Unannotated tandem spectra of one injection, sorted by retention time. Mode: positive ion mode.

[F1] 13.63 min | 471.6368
131.1156 (0.18)
172.0717 (1.00)
195.1155 (0.13)
206.9713 (0.15)
240.1206 (0.16)
243.9593 (0.24)
285.9503 (0.25)
305.1292 (0.19)
331.1321 (0.14)
410.2661 (0.15)
411.1800 (0.18)
429.2381 (0.21)
454.3472 (0.51)
455.2329 (0.40)

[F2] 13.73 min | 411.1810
173.0780 (0.27)
191.0743 (0.33)
251.1224 (0.34)
269.1257 (0.60)
285.1594 (0.58)
286.2204 (0.31)
287.1797 (0.28)
325.2110 (0.57)
341.1817 (0.31)
353.2333 (0.81)
354.2978 (0.35)
391.2649 (1.00)
392.2752 (0.58)
393.2864 (0.69)

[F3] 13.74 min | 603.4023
239.0531 (0.02)
483.3569 (1.00)
484.3554 (0.23)
485.3298 (0.05)
499.2875 (0.03)
523.3329 (0.21)
524.4522 (0.04)
585.2649 (0.06)

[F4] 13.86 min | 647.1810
265.0230 (0.02)
385.2272 (0.03)
441.2598 (0.04)
527.3754 (1.00)
528.3596 (0.34)
529.3711 (0.06)
559.4153 (0.10)
560.3724 (0.05)
567.3007 (0.10)
568.2827 (0.03)
585.3536 (0.03)
591.2477 (0.03)
613.4081 (0.09)
645.4088 (0.38)

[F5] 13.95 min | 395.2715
241.1325 (0.16)
251.1367 (0.30)
268.1717 (0.25)
269.2015 (0.52)
271.1580 (0.14)
293.2115 (0.46)
294.2089 (0.15)
307.2000 (0.27)
311.1887 (0.96)
312.1619 (0.20)
325.2207 (0.20)
335.2456 (0.13)
377.2885 (1.00)
378.3440 (0.22)

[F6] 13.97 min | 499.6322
248.0531 (0.03)
323.1154 (0.04)
371.9611 (0.04)
399.2410 (0.03)
425.3056 (0.12)
426.2406 (0.04)
430.9593 (0.04)
440.2792 (0.03)
453.3222 (1.00)
454.3691 (0.20)
454.8678 (0.04)
455.2837 (0.05)
471.3718 (0.10)
472.3455 (0.05)

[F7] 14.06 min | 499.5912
211.0431 (0.16)
253.9924 (0.22)
355.2665 (0.18)
383.3178 (0.22)
406.9907 (0.14)
423.3140 (0.18)
439.4283 (0.15)
453.3704 (1.00)
454.4485 (0.32)
455.3433 (0.16)
479.2092 (0.32)
480.4213 (0.26)
482.3308 (0.14)
483.3449 (0.28)

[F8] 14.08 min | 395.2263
199.1023 (0.14)
213.1077 (0.14)
251.1839 (0.28)
267.1313 (0.22)
268.1534 (0.28)
269.2058 (0.41)
291.1874 (0.15)
293.2026 (0.37)
307.2428 (0.27)
311.1918 (1.00)
335.2280 (0.28)
375.2823 (0.82)
376.1825 (0.14)
377.2937 (0.77)

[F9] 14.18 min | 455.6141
271.1472 (0.57)
311.0843 (0.43)
327.0633 (0.58)
393.2811 (0.51)
408.1779 (0.87)
409.2135 (0.83)
411.3027 (0.48)
429.3118 (0.51)
436.2979 (0.91)
437.2851 (1.00)
438.1454 (0.61)
438.3771 (0.44)
439.1951 (0.57)
445.1382 (0.78)

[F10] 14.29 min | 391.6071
148.9992 (1.00)
149.9966 (0.07)
166.9757 (0.22)
173.1010 (0.02)
223.1010 (0.02)
260.7643 (0.05)
267.0905 (0.02)
279.0293 (0.27)
280.1269 (0.03)
375.3112 (0.08)

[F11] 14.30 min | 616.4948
235.1467 (0.17)
282.1490 (0.20)
300.2791 (0.32)
317.2471 (0.20)
318.2880 (0.16)
331.1124 (0.17)
337.1814 (0.19)
360.3012 (1.00)
361.2199 (0.14)
497.3291 (0.18)
583.3871 (0.17)
584.5547 (0.14)
597.2972 (0.17)
598.4887 (0.35)

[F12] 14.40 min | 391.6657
148.9886 (0.76)
167.0047 (0.16)
213.1280 (0.09)
237.0834 (0.07)
249.0772 (0.09)
265.1701 (0.08)
267.1014 (0.19)
268.1381 (1.00)
269.1599 (0.21)
279.0942 (0.30)
289.1567 (0.10)
321.1501 (0.12)
335.1747 (0.07)
373.2641 (0.11)

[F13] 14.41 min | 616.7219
300.2876 (0.10)
309.3090 (0.31)
319.1907 (0.20)
331.1243 (0.06)
333.0726 (0.05)
337.2509 (1.00)
338.1625 (0.15)
360.3164 (0.35)
554.4511 (0.11)
580.4037 (0.06)
587.3496 (0.07)
597.3735 (0.13)
598.5424 (0.14)
599.4082 (0.06)

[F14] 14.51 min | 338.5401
111.1245 (0.07)
121.0702 (0.10)
135.1322 (0.14)
149.0932 (0.11)
163.1404 (0.09)
177.1596 (0.08)
205.1643 (0.10)
240.2486 (0.08)
254.1761 (0.07)
268.2437 (0.10)
303.2651 (1.00)
304.3544 (0.15)
321.2805 (0.79)
322.2690 (0.22)

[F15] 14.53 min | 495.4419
283.0830 (0.05)
325.1110 (0.02)
326.2382 (0.03)
348.2997 (0.02)
381.2960 (1.00)
382.2769 (0.20)
383.2805 (0.52)
384.2591 (0.10)
385.2144 (0.02)
449.2877 (0.03)
477.3466 (0.03)
478.3601 (0.03)
479.3086 (0.05)
486.7408 (0.02)

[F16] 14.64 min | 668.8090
283.3099 (0.34)
311.3301 (0.44)
312.3122 (0.08)
463.1554 (0.11)
464.0857 (0.08)
538.1525 (0.11)
538.4088 (0.09)
539.4082 (0.09)
557.3564 (1.00)
559.3666 (0.47)
623.3326 (0.08)
625.3940 (0.09)
631.5724 (0.08)
649.3348 (0.09)

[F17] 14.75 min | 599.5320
306.8057 (0.38)
427.0844 (0.34)
432.1721 (0.71)
433.1753 (0.64)
441.2583 (0.52)
499.3136 (0.37)
526.4586 (0.33)
555.2877 (1.00)
556.2689 (0.33)
557.4530 (0.34)
580.4500 (0.57)
581.4198 (0.47)
582.3042 (0.40)
582.4863 (0.40)

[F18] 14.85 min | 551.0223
269.1178 (0.07)
296.2799 (0.06)
298.3426 (1.00)
299.2925 (0.18)
377.3149 (0.12)
378.4332 (0.02)
425.2356 (0.03)
465.2014 (0.04)
506.2853 (0.04)
531.2599 (0.04)
533.2177 (0.08)
534.3519 (0.06)
534.8095 (0.03)
535.3715 (0.30)

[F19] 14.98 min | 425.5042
150.0529 (0.11)
215.1419 (0.18)
233.1150 (0.14)
269.2038 (0.20)
273.2104 (0.12)
299.1954 (0.13)
317.2717 (0.12)
346.1476 (0.23)
364.2411 (0.14)
366.3552 (0.13)
389.2094 (0.17)
407.2898 (1.00)
408.3362 (0.33)
410.2733 (0.11)

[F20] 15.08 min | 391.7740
173.0897 (0.39)
199.1617 (0.06)
223.1144 (0.06)
225.0820 (0.09)
237.1386 (0.11)
251.1258 (0.06)
265.1384 (1.00)
266.1227 (0.75)
267.1166 (0.45)
268.1424 (0.07)
279.1199 (0.09)
307.1380 (0.15)
321.1734 (0.09)
373.2341 (0.06)

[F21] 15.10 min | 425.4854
173.0986 (0.12)
177.1781 (0.11)
215.0723 (0.28)
259.2024 (0.13)
260.1840 (0.11)
365.1082 (0.15)
367.2296 (0.13)
379.2398 (0.12)
406.2462 (0.45)
407.2599 (1.00)
408.1170 (0.16)
408.3351 (0.24)
409.3313 (0.15)
412.4594 (0.11)

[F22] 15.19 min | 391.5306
148.9915 (0.15)
173.0645 (0.38)
174.0466 (0.10)
183.0818 (0.06)
231.1764 (0.06)
237.1609 (0.16)
249.1768 (0.07)
251.0567 (0.11)
265.1334 (1.00)
266.1155 (0.77)
267.1378 (0.29)
268.1617 (0.08)
307.1451 (0.19)
321.1133 (0.14)

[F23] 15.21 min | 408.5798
226.1383 (0.22)
240.1579 (0.15)
268.1325 (0.27)
308.2614 (0.09)
322.2576 (0.10)
350.2462 (0.97)
351.2502 (0.28)
364.2851 (0.36)
365.2563 (0.12)
366.3013 (1.00)
367.3021 (0.26)
380.2617 (0.36)
390.2772 (0.23)
391.3543 (0.12)

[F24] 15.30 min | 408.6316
226.1169 (0.27)
240.1634 (0.14)
268.1166 (0.18)
283.1645 (0.14)
350.2440 (0.70)
351.2558 (0.18)
363.2206 (0.12)
364.2222 (0.20)
366.2903 (1.00)
367.2804 (0.22)
380.2252 (0.34)
381.2979 (0.11)
390.3160 (0.38)
391.2976 (0.27)

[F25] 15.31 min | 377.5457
183.1200 (0.12)
199.1093 (0.14)
209.0729 (0.12)
211.1361 (0.10)
213.1598 (0.10)
251.1304 (0.51)
253.2027 (0.31)
269.1976 (0.12)
283.2281 (0.17)
293.1813 (1.00)
294.1960 (0.19)
297.2115 (0.12)
307.2806 (0.24)
308.2391 (0.15)

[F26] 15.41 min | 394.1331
134.0828 (1.00)
135.0622 (0.07)
171.0121 (0.05)
173.0718 (0.33)
174.0846 (0.03)
199.0665 (0.03)
213.1081 (0.08)
252.1764 (0.04)
267.0873 (0.05)
282.1750 (0.09)
322.2416 (0.30)
323.2089 (0.28)
324.2405 (0.05)
375.3241 (0.05)

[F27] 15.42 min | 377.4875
171.1054 (0.09)
183.0911 (0.13)
195.0920 (0.11)
197.1066 (0.13)
213.1474 (0.09)
249.1243 (0.10)
251.1347 (0.49)
253.1465 (0.30)
279.2071 (0.10)
283.1732 (0.16)
293.1663 (1.00)
294.1793 (0.18)
297.2277 (0.16)
307.1928 (0.24)

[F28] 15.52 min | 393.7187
171.0466 (0.04)
199.0923 (0.07)
211.1014 (0.08)
227.1184 (0.04)
251.1597 (0.09)
265.1882 (0.04)
267.1547 (0.20)
268.1360 (1.00)
269.1462 (0.38)
270.1738 (0.04)
283.2620 (0.03)
309.1801 (0.06)
335.2458 (0.12)
375.2330 (0.07)

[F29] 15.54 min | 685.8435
371.3030 (0.92)
428.9630 (1.00)
455.3030 (0.43)
515.3672 (0.74)
570.3358 (0.60)
596.3655 (0.54)
599.3346 (0.61)
627.3969 (0.64)
629.3653 (0.70)
643.3101 (0.79)
643.4697 (0.49)
644.1786 (0.86)
655.9063 (0.42)
683.4630 (0.72)

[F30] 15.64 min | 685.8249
429.0770 (0.18)
581.2930 (0.18)
598.2379 (0.13)
599.3354 (1.00)
600.2079 (0.30)
642.5530 (0.15)
643.1740 (0.17)
665.2939 (0.25)
666.2896 (0.16)
668.5045 (0.23)
680.4681 (0.26)
681.2416 (0.20)
681.5083 (0.18)
683.3817 (0.71)

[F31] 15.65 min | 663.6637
495.2534 (0.23)
496.2284 (0.20)
497.2229 (0.04)
549.2755 (0.03)
551.3014 (1.00)
552.2889 (0.40)
553.2696 (0.04)
607.2882 (0.99)
608.3171 (0.28)

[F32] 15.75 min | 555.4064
371.1652 (0.65)
407.9815 (0.67)
409.0155 (0.31)
449.1545 (0.34)
496.3890 (0.58)
511.2083 (0.79)
512.1315 (0.34)
535.3770 (0.39)
536.3956 (1.00)
536.6909 (0.48)
537.2522 (0.47)
545.1495 (0.31)
553.2008 (0.29)
553.4045 (0.26)

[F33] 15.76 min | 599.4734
205.0344 (0.24)
317.1845 (0.96)
318.2404 (0.21)
393.1900 (0.19)
511.2581 (0.31)
531.4280 (1.00)
532.2889 (0.21)
537.1887 (0.32)
539.3215 (0.98)
540.3431 (0.65)
555.2374 (0.84)
579.3798 (0.23)
581.3012 (0.27)
597.3620 (0.29)

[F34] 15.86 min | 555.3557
226.1780 (0.43)
270.2621 (0.41)
298.1824 (0.42)
299.2589 (0.35)
310.2440 (0.73)
313.0907 (0.41)
315.2730 (0.34)
326.2659 (0.46)
371.1075 (0.52)
407.9429 (1.00)
511.1875 (0.45)
512.2072 (0.39)
536.5250 (0.90)
537.2925 (0.54)

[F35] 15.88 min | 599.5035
317.1201 (0.53)
393.2079 (0.25)
467.2249 (0.63)
493.1529 (0.30)
511.2057 (0.30)
531.3947 (0.30)
539.2725 (0.27)
555.1792 (1.00)
580.3926 (0.25)
580.5558 (0.30)
581.4635 (0.85)
583.3928 (0.44)
597.2351 (0.38)
597.4425 (0.37)

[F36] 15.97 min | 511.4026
256.2568 (0.23)
283.1257 (0.60)
303.0463 (0.45)
321.2090 (0.24)
325.2057 (0.27)
327.1136 (1.00)
397.1786 (0.23)
450.3625 (0.22)
465.9605 (0.23)
467.2395 (0.66)
491.4544 (0.29)
492.3003 (0.34)
493.3954 (0.63)
494.2910 (0.24)

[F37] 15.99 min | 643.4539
280.1790 (0.24)
326.3180 (0.22)
347.1931 (0.27)
361.2135 (0.24)
388.2998 (0.28)
473.1823 (0.27)
475.0851 (0.25)
576.7102 (0.19)
599.2300 (1.00)
600.2397 (0.42)
624.4207 (0.29)
626.4830 (0.67)
627.4896 (0.23)
641.4612 (0.38)

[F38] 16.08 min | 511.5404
283.0710 (0.32)
303.0475 (0.27)
321.2616 (1.00)
327.0778 (0.29)
328.1572 (0.10)
362.2102 (0.10)
451.1762 (0.11)
465.2035 (0.19)
467.2643 (0.46)
491.1787 (0.11)
493.3143 (0.19)
494.5161 (0.13)
495.1526 (0.10)
495.3477 (0.10)

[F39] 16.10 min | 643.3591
345.0118 (0.28)
427.1958 (0.30)
473.1931 (0.99)
474.1948 (0.44)
475.1833 (0.34)
555.2158 (0.61)
556.2794 (0.29)
581.2166 (0.48)
599.1552 (0.80)
600.2262 (0.30)
624.2875 (0.35)
626.4126 (0.53)
639.3610 (0.49)
641.4306 (1.00)

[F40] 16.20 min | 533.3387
253.1686 (0.39)
320.1224 (0.08)
349.1825 (0.15)
350.2362 (0.08)
366.0641 (0.36)
383.1086 (0.07)
474.3457 (0.06)
486.2289 (0.07)
489.2007 (0.44)
512.0218 (0.06)
513.4615 (0.07)
515.2576 (0.18)
516.3202 (0.12)
531.3906 (1.00)

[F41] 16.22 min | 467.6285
239.1583 (0.61)
259.0623 (0.28)
283.1187 (0.66)
284.1317 (0.26)
337.0557 (0.29)
337.6634 (0.32)
353.1899 (0.20)
355.1691 (0.30)
421.2149 (0.85)
423.1815 (0.47)
444.7538 (0.27)
449.2519 (1.00)
451.3213 (0.77)
463.3373 (0.30)

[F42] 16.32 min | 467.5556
239.1113 (0.72)
259.0505 (0.61)
271.1304 (0.35)
283.0865 (0.88)
339.1313 (0.29)
355.0043 (0.50)
421.0793 (0.28)
421.3749 (0.47)
422.2336 (0.54)
423.1407 (0.51)
448.5007 (1.00)
449.2580 (0.71)
451.1312 (0.32)
451.4627 (0.30)

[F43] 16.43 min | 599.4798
261.1143 (0.23)
265.1780 (0.18)
305.1607 (0.22)
308.7380 (0.29)
319.2078 (0.20)
405.1811 (0.31)
415.3351 (0.18)
433.2564 (0.70)
493.1800 (0.22)
537.3081 (0.25)
555.2297 (0.75)
562.6109 (0.24)
581.1530 (0.38)
597.4366 (1.00)

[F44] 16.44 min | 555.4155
222.0198 (0.23)
301.0578 (0.20)
327.1464 (0.43)
371.1145 (0.30)
408.0140 (0.72)
409.0411 (0.19)
423.1657 (0.19)
449.1035 (0.18)
465.2216 (0.22)
493.2419 (0.27)
511.2689 (1.00)
536.5166 (0.41)
537.4581 (0.65)
553.3552 (0.31)

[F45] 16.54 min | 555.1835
327.2281 (0.18)
327.9291 (0.18)
371.2643 (0.25)
407.9908 (0.64)
423.2428 (0.19)
449.1385 (0.18)
467.2872 (0.27)
507.2238 (0.20)
511.1739 (1.00)
512.1632 (0.18)
536.4896 (0.54)
537.2930 (0.41)
539.1111 (0.21)
553.4897 (0.57)

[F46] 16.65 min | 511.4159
209.0844 (0.67)
273.0750 (0.41)
283.1663 (0.99)
284.1486 (0.48)
303.0927 (0.56)
303.2685 (0.47)
327.0903 (1.00)
377.3343 (0.42)
423.2244 (0.73)
466.2293 (0.41)
467.1064 (0.51)
467.4547 (0.59)
478.1563 (0.61)
495.3571 (0.59)

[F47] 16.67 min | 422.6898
134.1278 (0.52)
135.1595 (0.04)
148.1074 (0.14)
162.0853 (0.02)
252.1537 (0.03)
296.2099 (0.12)
322.2484 (0.12)
336.2648 (1.00)
337.2401 (0.48)
338.2884 (0.10)
350.2239 (0.10)
351.2123 (0.04)
377.2551 (0.08)
406.3916 (0.03)

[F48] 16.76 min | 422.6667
134.1008 (0.38)
148.1050 (0.17)
296.1838 (0.04)
322.2635 (0.10)
323.1940 (0.04)
336.2390 (1.00)
337.2620 (0.38)
338.2360 (0.05)
350.2420 (0.09)
351.2712 (0.06)
377.2964 (0.02)
378.2361 (0.02)

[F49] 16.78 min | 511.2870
195.0557 (0.30)
256.3221 (0.26)
283.1866 (0.77)
327.1215 (1.00)
418.4148 (0.27)
449.2287 (0.29)
465.3230 (0.42)
467.2440 (0.93)
492.5473 (0.32)
493.4307 (0.54)
494.3334 (0.45)
495.2389 (0.78)
509.2119 (0.29)
509.5890 (0.31)

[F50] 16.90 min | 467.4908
175.0948 (0.24)
177.1111 (0.23)
203.1744 (0.24)
239.0934 (1.00)
259.0735 (0.73)
282.9904 (0.33)
283.1904 (0.35)
329.1017 (0.22)
421.2732 (0.35)
422.3853 (0.26)
423.1765 (0.62)
445.2527 (0.28)
449.3668 (0.41)
451.3433 (0.75)

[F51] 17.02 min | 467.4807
239.0580 (0.44)
259.0539 (0.42)
283.1639 (0.35)
337.1157 (0.31)
355.0224 (0.38)
421.2563 (0.90)
422.3170 (0.64)
423.3054 (0.53)
431.4406 (0.23)
432.4348 (0.29)
449.3761 (1.00)
450.3766 (0.50)
451.3162 (0.53)
465.2470 (0.29)

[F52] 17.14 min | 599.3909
259.1186 (0.22)
343.2913 (0.22)
397.3501 (0.98)
398.2368 (0.21)
399.3441 (0.21)
473.3982 (0.21)
493.2700 (0.20)
512.1996 (0.28)
555.2456 (1.00)
556.3376 (0.20)
583.3123 (0.17)
595.3556 (0.39)
596.4553 (0.32)
597.4108 (0.32)

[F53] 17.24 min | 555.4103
327.1765 (0.50)
347.1841 (0.38)
353.1535 (0.58)
408.0373 (0.62)
449.1951 (0.25)
467.2191 (0.27)
479.3032 (0.36)
493.2293 (0.36)
511.2621 (1.00)
536.4438 (0.57)
537.1517 (0.33)
537.4467 (0.29)
538.3025 (0.24)
539.2512 (0.23)

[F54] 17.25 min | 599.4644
317.1844 (1.00)
318.1814 (0.16)
342.9283 (0.04)
355.2657 (0.06)
397.2599 (0.35)
398.2648 (0.05)
399.3119 (0.06)
425.3781 (0.06)
433.2057 (0.07)
511.2350 (0.05)
537.2449 (0.07)
555.2250 (0.28)
559.3661 (0.05)
581.2216 (0.06)

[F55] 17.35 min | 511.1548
195.1081 (0.10)
253.1235 (1.00)
254.1527 (0.16)
256.2007 (0.19)
283.1490 (0.36)
295.2900 (0.11)
303.0139 (0.29)
327.1619 (0.16)
362.3031 (0.10)
379.0905 (0.14)
465.2768 (0.13)
467.1227 (0.26)
494.4614 (0.11)
509.4257 (0.11)

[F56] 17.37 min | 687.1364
493.2120 (0.30)
537.2033 (0.38)
555.2843 (0.35)
599.1773 (0.35)
600.2964 (0.86)
603.3658 (0.27)
625.2576 (0.52)
643.2582 (1.00)
668.3621 (0.34)
669.4561 (0.33)
676.3344 (0.27)
683.4258 (0.38)
684.3896 (0.47)
685.3541 (0.57)

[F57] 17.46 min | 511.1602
177.0529 (0.25)
283.1650 (0.69)
327.1721 (0.72)
361.0783 (0.27)
405.2174 (0.25)
423.2191 (0.18)
449.0932 (0.24)
449.3572 (0.22)
465.3015 (0.66)
467.1821 (1.00)
470.3030 (0.18)
491.4414 (0.37)
493.3054 (0.66)
495.3212 (0.19)

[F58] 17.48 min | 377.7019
157.0573 (0.07)
183.1259 (0.14)
213.1908 (0.08)
227.1720 (0.10)
237.1764 (0.09)
251.1666 (0.42)
252.1634 (0.13)
253.1688 (0.22)
269.1963 (0.08)
283.2049 (0.15)
293.1968 (1.00)
294.1637 (0.18)
297.1962 (0.14)
307.2070 (0.20)

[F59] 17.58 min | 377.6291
183.1199 (0.17)
225.2193 (0.11)
227.1144 (0.11)
237.1576 (0.13)
251.1616 (0.53)
252.1586 (0.11)
253.0948 (0.22)
265.1049 (0.13)
269.2138 (0.12)
283.1952 (0.14)
293.2015 (1.00)
294.1469 (0.19)
297.2147 (0.15)
307.1928 (0.24)

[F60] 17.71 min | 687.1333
355.0695 (0.22)
356.0118 (0.27)
357.0328 (0.12)
359.9692 (0.10)
394.6610 (0.05)
429.0577 (0.82)
430.0126 (1.00)
431.0065 (0.68)
431.9751 (0.15)
537.1785 (0.06)
581.2451 (0.06)
600.3002 (0.08)
625.2234 (0.08)
643.3586 (0.25)

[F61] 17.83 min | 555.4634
311.2488 (0.14)
327.0942 (0.18)
371.1703 (0.23)
408.0714 (0.25)
449.1389 (0.18)
458.9593 (0.13)
467.2246 (0.16)
493.2466 (0.17)
511.2000 (0.36)
512.2579 (0.19)
513.2675 (0.15)
536.4883 (1.00)
537.4581 (0.32)
538.4309 (0.16)

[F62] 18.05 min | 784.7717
502.2683 (1.00)
504.3251 (0.94)
671.9998 (0.84)
684.3802 (0.63)
711.1674 (0.65)
725.4047 (0.62)
732.3411 (0.68)
738.3104 (0.63)
740.4063 (0.60)
743.6784 (0.65)
747.1823 (0.66)
764.5853 (0.71)
766.3292 (0.97)
767.2502 (0.66)

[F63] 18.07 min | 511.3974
327.1785 (0.74)
353.6781 (0.41)
418.2639 (0.48)
429.8335 (0.36)
467.2696 (1.00)
470.1623 (0.50)
487.7533 (0.38)
489.2069 (0.42)
490.0814 (0.42)
492.3593 (0.54)
493.1433 (0.35)
495.9196 (0.50)
501.7596 (0.37)
502.7630 (0.37)

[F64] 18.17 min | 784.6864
602.3860 (0.58)
696.4067 (0.61)
696.9602 (0.74)
721.5886 (0.68)
722.3917 (1.00)
736.1256 (0.65)
737.5080 (0.75)
749.4901 (0.57)
753.2504 (0.60)
763.7645 (0.66)
764.2704 (0.60)
764.5990 (0.58)
765.3135 (0.54)
766.2853 (0.78)

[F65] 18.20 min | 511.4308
327.1216 (0.61)
356.1468 (0.41)
371.1232 (0.46)
426.2764 (0.41)
462.5220 (0.43)
491.9869 (0.42)
492.2699 (0.73)
493.1387 (0.86)
493.4440 (0.86)
494.4488 (0.51)
494.8646 (0.65)
495.2989 (1.00)
509.3529 (0.49)
509.8938 (0.55)

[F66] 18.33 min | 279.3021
121.0964 (0.56)
135.0803 (0.21)
149.0066 (0.31)
157.0954 (0.39)
163.0877 (0.14)
169.0902 (0.25)
170.0566 (0.12)
171.0782 (1.00)
172.1265 (0.12)
173.1375 (0.12)
181.0667 (0.21)
208.0609 (0.77)
235.0671 (0.14)
264.0168 (0.39)

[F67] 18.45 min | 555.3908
361.8773 (0.26)
454.1465 (0.19)
455.2561 (0.52)
490.9069 (0.25)
493.2413 (0.19)
511.1932 (1.00)
533.0078 (0.25)
534.6415 (0.22)
535.0157 (0.21)
536.2038 (0.36)
536.4810 (0.21)
537.3904 (0.23)
539.2823 (0.23)
553.2312 (0.35)

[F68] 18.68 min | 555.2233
361.2698 (0.41)
361.9042 (0.73)
423.2087 (0.75)
455.3039 (0.45)
491.2130 (0.62)
493.2251 (0.66)
493.4901 (0.44)
496.8878 (0.91)
509.3238 (0.50)
511.2812 (1.00)
533.3260 (0.45)
537.3369 (0.44)
541.7570 (0.43)
553.2922 (0.51)

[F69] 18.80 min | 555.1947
455.2657 (0.43)
465.8599 (0.37)
467.2100 (0.41)
491.1415 (0.29)
492.1035 (0.36)
493.3034 (0.25)
494.7790 (0.31)
511.1794 (1.00)
512.1949 (0.60)
528.2498 (0.51)
532.1270 (0.27)
533.0514 (0.42)
533.4845 (0.35)
536.2996 (0.30)

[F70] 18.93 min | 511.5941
257.2025 (0.33)
379.0582 (0.36)
463.8028 (0.39)
467.2120 (1.00)
470.0945 (0.33)
476.1450 (0.33)
485.5670 (0.36)
489.4064 (0.38)
490.1466 (0.39)
490.8860 (0.50)
492.0107 (0.45)
504.7722 (0.38)
507.1017 (0.32)
509.6983 (0.54)

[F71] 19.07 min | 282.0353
121.0292 (0.15)
135.1245 (0.19)
137.0774 (0.14)
139.0635 (0.12)
149.1196 (0.18)
151.0287 (0.17)
165.0993 (0.12)
177.1523 (0.29)
179.0413 (0.13)
205.0990 (0.13)
245.2146 (0.30)
247.1577 (1.00)
263.2585 (0.24)
265.1687 (0.56)

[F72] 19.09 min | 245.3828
120.0624 (0.58)
131.0279 (0.11)
144.0540 (0.05)
153.0219 (0.04)
172.9669 (0.08)
183.1788 (0.25)
186.2042 (0.09)
197.2104 (0.06)
201.1411 (0.18)
215.0437 (0.06)
217.0461 (1.00)
226.1651 (0.06)
227.0074 (0.06)
228.0789 (0.09)

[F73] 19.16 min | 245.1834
120.0923 (1.00)
131.9593 (0.24)
159.0488 (0.14)
161.1262 (0.24)
172.1908 (0.24)
172.9308 (0.18)
187.0418 (0.14)
197.0533 (0.15)
201.0139 (0.28)
201.8668 (0.14)
202.9669 (0.12)
216.9319 (0.18)
217.1321 (0.32)
225.1785 (0.13)

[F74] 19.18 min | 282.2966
109.1084 (0.21)
121.1244 (0.17)
135.1069 (0.15)
137.1759 (0.15)
153.0997 (0.16)
163.1087 (0.33)
191.0426 (0.39)
234.9664 (0.19)
245.1818 (0.32)
247.1394 (1.00)
248.1615 (0.36)
259.7892 (0.31)
263.1755 (0.61)
265.1674 (0.80)

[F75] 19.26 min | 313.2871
109.0167 (0.88)
110.0897 (0.43)
137.1109 (0.66)
151.1713 (0.78)
190.9528 (0.44)
204.8361 (0.38)
237.2001 (0.61)
238.1557 (0.89)
249.0134 (0.50)
250.8344 (0.56)
257.2151 (1.00)
269.2432 (0.46)
286.1154 (0.56)
293.2359 (0.40)

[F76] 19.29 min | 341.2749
108.9880 (0.60)
123.1386 (0.59)
135.1528 (1.00)
137.1204 (0.59)
149.0636 (0.66)
165.0226 (0.48)
217.1538 (0.44)
256.3228 (0.67)
259.1783 (0.63)
265.0717 (0.45)
284.7109 (0.56)
285.2901 (0.66)
317.1793 (0.47)
322.9120 (0.53)

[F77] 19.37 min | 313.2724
109.0955 (0.56)
123.0365 (0.38)
125.1036 (0.31)
191.2093 (0.33)
195.1158 (0.28)
237.2213 (0.44)
239.1716 (0.41)
257.2659 (1.00)
271.1589 (0.25)
290.7000 (0.52)
293.1728 (0.36)
297.8554 (0.34)
299.9278 (0.26)
310.8034 (0.30)

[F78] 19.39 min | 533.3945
172.0533 (0.37)
189.0558 (0.60)
220.9605 (0.75)
295.1567 (0.98)
323.1470 (0.36)
339.1349 (1.00)
383.1129 (0.81)
488.8564 (0.41)
489.1242 (0.94)
490.3661 (0.39)
505.4500 (0.42)
506.7125 (0.51)
512.7732 (0.34)
531.6562 (0.66)

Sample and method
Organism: Fungi
MS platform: amaZon X
Preparation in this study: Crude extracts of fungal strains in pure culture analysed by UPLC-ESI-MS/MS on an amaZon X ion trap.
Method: UPLC-ESI-MS/MS, amaZon X
Setting: root endosphere isolate
Material: crude extract of pure fungal culture
Dataset: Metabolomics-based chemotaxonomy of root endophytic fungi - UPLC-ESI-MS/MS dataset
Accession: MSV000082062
